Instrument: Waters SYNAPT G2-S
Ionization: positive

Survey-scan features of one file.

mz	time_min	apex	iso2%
343.063	1.01	2.1e3	-
399.043	1.01	2.0e3	-
210.076	1.01	1.9e3	-
121.066	1.01	9.9e2	-
347.158	1.01	9.0e2	-
492.254	1.01	8.7e2	-
196.059	1.01	7.8e2	-
206.103	1.01	7.6e2	-
156.114	1.01	7.5e2	-
330.040	1.01	3.0e2	-
172.097	1.03	6.2e3	-
126.092	1.03	3.9e3	-
146.060	1.03	3.4e3	-
225.124	1.03	3.2e3	-
305.090	1.03	2.9e3	-
223.144	1.03	2.8e3	-
237.088	1.03	2.6e3	-
298.092	1.03	2.2e3	-
249.124	1.03	2.1e3	-
154.087	1.03	2.1e3	-
402.144	1.03	2.0e3	-
317.161	1.03	1.9e3	-
240.087	1.03	9.5e2	-
313.054	1.03	8.0e2	-
179.118	1.03	7.9e2	-
332.078	1.03	7.5e2	-
128.107	1.03	6.9e2	-
348.050	1.03	6.6e2	-
361.208	1.05	3.6e3	-
185.043	1.05	2.3e3	-
170.093	1.05	2.1e3	-
311.124	1.05	2.0e3	-
169.061	1.05	1.7e3	-
107.050	1.05	1.6e3	-
340.062	1.05	1.1e3	-
297.109	1.05	9.2e2	-
314.067	1.05	6.2e2	-
254.150	1.05	4.3e2	-
348.069	1.07	4.4e3	-
324.105	1.07	3.8e3	-
174.055	1.07	3.3e3	-
134.028	1.07	1.8e3	-
260.022	1.07	1.4e3	-
287.074	1.07	1.4e3	-
267.096	1.07	1.3e3	-
176.037	1.07	1.0e3	-
508.736	1.07	9.2e2	-
659.114	1.07	7.8e2	-
140.035	1.07	7.6e2	-
229.032	1.07	6.9e2	-
126.022	1.07	6.1e2	-
192.066	1.07	5.5e2	-
282.062	1.07	4.6e2	-
249.873	1.07	4.4e2	-
263.888	1.07	4.2e2	-
457.211	1.07	3.3e2	-
270.100	1.07	3.1e2	-
190.017	1.08	2.9e3	-
616.257	1.08	2.8e3	-
186.076	1.08	2.4e3	-
110.035	1.08	6.3e2	-
449.717	1.08	6.0e2	-
260.114	1.08	4.2e2	-
168.066	1.11	3.8e3	-
108.045	1.11	3.7e3	-
110.060	1.11	3.3e3	-
158.082	1.11	3.0e3	-
302.182	1.11	2.7e3	-
132.102	1.11	1.9e3	-
144.066	1.11	1.7e3	-
122.024	1.11	1.6e3	-
229.064	1.11	1.0e3	-
289.049	1.11	7.2e2	-
142.050	1.11	4.4e2	-
230.113	1.13	4.1e3	-
114.067	1.13	2.1e3	-
127.123	1.13	1.7e3	-
125.071	1.13	1.6e3	-
283.140	1.13	1.2e3	-
194.118	1.13	9.9e2	-
237.018	1.13	8.8e2	-
449.230	1.13	7.6e2	-
261.099	1.13	7.3e2	-
371.058	1.13	7.3e2	-
250.074	1.13	7.0e2	-
207.076	1.13	6.7e2	-
143.035	1.13	6.5e2	-
297.057	1.13	6.1e2	-
193.097	1.13	4.4e2	-
143.082	1.15	2.2e3	-
100.076	1.15	1.8e3	-
210.075	1.15	1.3e3	-
198.124	1.15	1.3e3	-
208.100	1.15	1.1e3	-
260.197	1.15	6.5e2	-
146.082	1.15	6.1e2	-
282.100	1.15	4.1e2	-
233.114	1.16	7.0e3	-
187.108	1.16	5.5e3	-
167.032	1.16	2.2e3	-
126.055	1.16	1.7e3	-
430.157	1.16	1.2e3	-
134.061	1.16	7.2e2	-
442.098	1.16	7.1e2	-
138.019	1.16	6.6e2	-
302.135	1.16	5.1e2	-
401.106	1.16	3.9e2	-
341.069	1.16	3.4e2	-
157.097	1.18	6.5e3	-
199.108	1.18	5.8e3	-
175.108	1.18	5.0e3	-
209.129	1.18	4.1e3	-
382.150	1.18	3.9e3	-
255.074	1.18	3.8e3	-
148.040	1.18	3.7e3	-
115.087	1.18	3.0e3	-
258.134	1.18	2.8e3	-
193.101	1.18	2.7e3	-
301.086	1.18	2.2e3	-
230.139	1.18	1.8e3	-
166.086	1.18	1.8e3	-
146.061	1.18	1.7e3	-
313.151	1.18	1.6e3	-
129.103	1.18	1.4e3	-
206.118	1.18	1.4e3	-
437.106	1.18	1.4e3	-
179.082	1.18	1.3e3	-
242.114	1.18	1.3e3	-
171.113	1.18	9.8e2	-
198.088	1.18	9.4e2	-
139.087	1.18	8.6e2	-
185.128	1.18	7.7e2	-
321.081	1.18	7.7e2	-
204.123	1.18	7.6e2	-
176.073	1.18	6.1e2	-
243.145	1.18	5.8e2	-
316.138	1.18	4.4e2	-
141.019	1.18	3.6e2	-
160.097	1.20	5.1e3	-
215.139	1.20	4.3e3	-
182.080	1.20	3.0e3	-
302.067	1.20	1.8e3	-
294.155	1.20	1.7e3	-
158.118	1.20	1.6e3	-
212.053	1.20	1.4e3	-
432.151	1.20	9.7e2	-
357.177	1.20	7.2e2	-
501.230	1.20	6.8e2	-
202.119	1.20	6.1e2	-
203.049	1.20	6.1e2	-
261.106	1.20	5.6e2	-
288.102	1.20	5.4e2	-
177.056	1.20	4.1e2	-
176.128	1.20	4.0e2	-
243.045	1.20	3.8e2	-
315.119	1.20	3.3e2	-
198.076	1.21	4.5e3	-
170.045	1.21	4.2e3	-
184.109	1.21	3.8e3	-
347.156	1.21	3.0e3	-
483.121	1.21	2.8e3	-
156.114	1.21	2.7e3	-
495.098	1.21	2.1e3	-
137.060	1.21	2.0e3	-
147.046	1.21	1.9e3	-
230.077	1.21	1.2e3	-
284.124	1.21	7.1e2	-
517.080	1.21	7.0e2	-
327.102	1.21	5.8e2	-
350.099	1.21	5.5e2	-
299.134	1.21	4.9e2	-
124.040	1.21	4.8e2	-
244.062	1.21	4.3e2	-
119.049	1.21	3.8e2	-
265.085	1.23	5.8e3	-
237.123	1.23	3.4e3	-
205.053	1.23	3.3e3	-
222.079	1.23	3.3e3	-
230.114	1.23	3.2e3	-
343.161	1.23	3.0e3	-
219.080	1.23	1.5e3	-
558.250	1.23	3.9e2	-
290.126	1.23	3.1e2	-
175.087	1.25	5.8e3	-
212.103	1.25	4.4e3	-
301.139	1.25	4.0e3	-
149.071	1.25	3.4e3	-
159.092	1.25	2.4e3	-
214.108	1.25	1.7e3	-
171.077	1.25	1.2e3	-
304.104	1.25	9.7e2	-
302.138	1.25	7.5e2	-
288.204	1.25	3.1e2	-
122.026	1.27	6.5e3	-
240.037	1.27	6.2e3	-
128.071	1.27	5.8e3	-
215.103	1.27	5.5e3	-
260.149	1.27	5.0e3	-
173.092	1.27	5.0e3	-
169.061	1.27	3.8e3	-
127.087	1.27	3.5e3	-
254.110	1.27	3.2e3	-
332.092	1.27	2.8e3	-
115.039	1.27	1.0e3	-
316.068	1.27	8.8e2	-
146.028	1.27	8.5e2	-
181.134	1.27	7.8e2	-
166.098	1.27	7.0e2	-
162.102	1.27	6.7e2	-
578.268	1.28	4.6e3	-
438.197	1.28	4.3e3	-
265.155	1.28	2.0e3	-
262.017	1.28	1.9e3	-
456.208	1.28	1.9e3	-
414.199	1.28	1.6e3	-
186.022	1.28	1.2e3	-
278.066	1.28	6.8e2	-
156.066	1.28	6.8e2	-
162.022	1.30	3.2e3	-
342.118	1.30	8.4e2	-
221.130	1.30	5.8e2	-
284.172	1.32	5.8e3	-
226.069	1.32	3.4e3	-
393.137	1.32	3.1e3	-
160.077	1.32	2.8e3	-
246.097	1.32	7.4e2	-
136.076	1.33	5.7e3	-
195.077	1.33	4.0e3	-
198.076	1.33	4.0e3	-
296.160	1.33	3.7e3	-
134.060	1.33	3.4e3	-
119.050	1.33	2.9e3	-
180.066	1.33	2.7e3	-
241.082	1.33	2.1e3	-
399.126	1.33	2.0e3	-
293.114	1.33	1.9e3	-
188.092	1.33	1.8e3	-
228.087	1.33	1.8e3	-
325.140	1.33	1.5e3	-
600.269	1.33	1.5e3	-
289.087	1.33	1.3e3	-
147.045	1.33	1.3e3	-
169.098	1.33	8.0e2	-
514.737	1.33	5.9e2	-
226.119	1.35	7.1e3	-
167.073	1.35	6.9e3	-
265.086	1.35	4.3e3	-
289.049	1.35	4.2e3	-
307.060	1.35	4.2e3	-
233.113	1.35	3.8e3	-
173.056	1.35	3.3e3	-
243.044	1.35	3.2e3	-
269.096	1.35	3.1e3	-
187.108	1.35	2.9e3	-
182.118	1.35	2.3e3	-
214.017	1.35	1.5e3	-
261.054	1.35	1.3e3	-
177.055	1.35	1.2e3	-
327.167	1.35	1.0e3	-
179.070	1.35	9.4e2	-
225.088	1.35	8.4e2	-
572.266	1.35	8.2e2	-
252.088	1.35	6.0e2	-
239.101	1.38	6.2e3	-
210.076	1.38	5.9e3	-
167.081	1.38	4.4e3	-
175.108	1.38	4.1e3	-
584.267	1.38	3.4e3	-
139.087	1.38	3.3e3	-
255.134	1.38	2.9e3	-
185.093	1.38	2.6e3	-
310.176	1.38	2.2e3	-
110.035	1.38	2.1e3	-
129.103	1.38	2.0e3	-
171.113	1.38	2.0e3	-
180.113	1.38	2.0e3	-
152.071	1.38	1.8e3	-
280.165	1.38	1.6e3	-
109.029	1.38	1.6e3	-
247.075	1.38	1.4e3	-
214.119	1.38	1.3e3	-
195.066	1.38	1.3e3	-
191.082	1.38	1.2e3	-
141.055	1.38	1.1e3	-
214.072	1.38	1.0e3	-
199.072	1.38	8.4e2	-
329.147	1.38	6.8e2	-
148.076	1.38	6.5e2	-
177.066	1.38	4.4e2	-
136.062	1.40	6.7e3	-
196.097	1.40	6.3e3	-
251.102	1.40	4.2e3	-
178.087	1.40	2.6e3	-
198.113	1.40	2.4e3	-
260.058	1.40	2.0e3	-
144.048	1.40	1.9e3	-
168.102	1.40	1.8e3	-
238.070	1.40	1.7e3	-
206.082	1.40	1.6e3	-
207.078	1.40	1.2e3	-
259.129	1.40	1.1e3	-
192.066	1.40	1.1e3	-
166.051	1.40	9.3e2	-
318.156	1.40	8.7e2	-
162.022	1.41	5.6e3	-
268.165	1.41	5.5e3	-
598.283	1.41	5.2e3	-
511.251	1.41	4.8e3	-
212.091	1.41	4.5e3	-
118.087	1.41	4.4e3	-
170.081	1.41	3.6e3	-
230.102	1.41	3.2e3	-
272.112	1.41	2.7e3	-
229.155	1.41	1.9e3	-
190.053	1.41	1.8e3	-
383.193	1.41	1.3e3	-
380.098	1.41	9.7e2	-
298.140	1.41	6.8e2	-
172.043	1.41	4.9e2	-
150.058	1.43	4.6e3	-
163.087	1.43	4.5e3	-
213.087	1.43	3.5e3	-
211.109	1.43	2.9e3	-
215.139	1.43	2.3e3	-
247.108	1.43	2.2e3	-
193.098	1.43	2.1e3	-
315.101	1.43	1.4e3	-
261.090	1.43	1.2e3	-
269.114	1.43	1.2e3	-
326.173	1.43	9.8e2	-
186.059	1.43	5.7e2	-
171.066	1.45	7.1e3	-
253.117	1.45	6.9e3	-
122.061	1.45	6.5e3	-
178.050	1.45	5.8e3	-
290.151	1.45	5.5e3	-
311.074	1.45	5.2e3	-
180.102	1.45	4.5e3	-
296.161	1.45	3.2e3	-
159.029	1.45	2.7e3	-
139.039	1.45	1.8e3	-
333.117	1.45	1.5e3	-
111.044	1.45	1.0e3	-
332.170	1.45	9.6e2	-
202.017	1.45	6.4e2	-
244.118	1.47	6.4e3	-
261.145	1.47	6.2e3	-
156.102	1.47	5.5e3	-
163.042	1.47	4.2e3	-
315.155	1.47	3.2e3	-
292.119	1.47	3.2e3	-
384.187	1.47	3.0e3	-
311.161	1.47	2.9e3	-
241.119	1.47	2.0e3	-
149.060	1.47	1.9e3	-
245.098	1.47	1.6e3	-
408.185	1.47	1.6e3	-
200.092	1.47	1.5e3	-
214.108	1.47	1.5e3	-
264.123	1.47	1.4e3	-
164.038	1.47	1.0e3	-
272.161	1.47	9.6e2	-
375.224	1.48	6.6e3	-
209.092	1.48	6.0e3	-
271.129	1.48	5.5e3	-
194.118	1.48	4.0e3	-
190.087	1.48	3.7e3	-
323.159	1.48	3.6e3	-
256.118	1.48	3.0e3	-
164.071	1.48	2.7e3	-
180.067	1.48	2.7e3	-
175.087	1.48	1.5e3	-
284.111	1.48	1.0e3	-
324.158	1.48	7.5e2	-
165.055	1.50	5.8e3	-
225.124	1.50	5.6e3	-
196.097	1.50	5.5e3	-
340.186	1.50	5.2e3	-
313.139	1.50	4.9e3	-
136.076	1.50	4.7e3	-
112.076	1.50	4.0e3	-
142.086	1.50	3.8e3	-
124.076	1.50	3.7e3	-
309.143	1.50	3.7e3	-
176.071	1.50	2.9e3	-
257.150	1.50	2.6e3	-
294.181	1.50	2.3e3	-
326.171	1.50	2.3e3	-
360.128	1.50	2.2e3	-
230.048	1.50	1.7e3	-
224.091	1.50	1.6e3	-
159.084	1.50	1.5e3	-
130.087	1.50	1.5e3	-
336.113	1.50	9.9e2	-
251.139	1.52	5.1e3	-
170.081	1.52	4.5e3	-
183.077	1.52	3.8e3	-
301.139	1.52	3.2e3	-
272.124	1.52	3.0e3	-
237.124	1.52	2.4e3	-
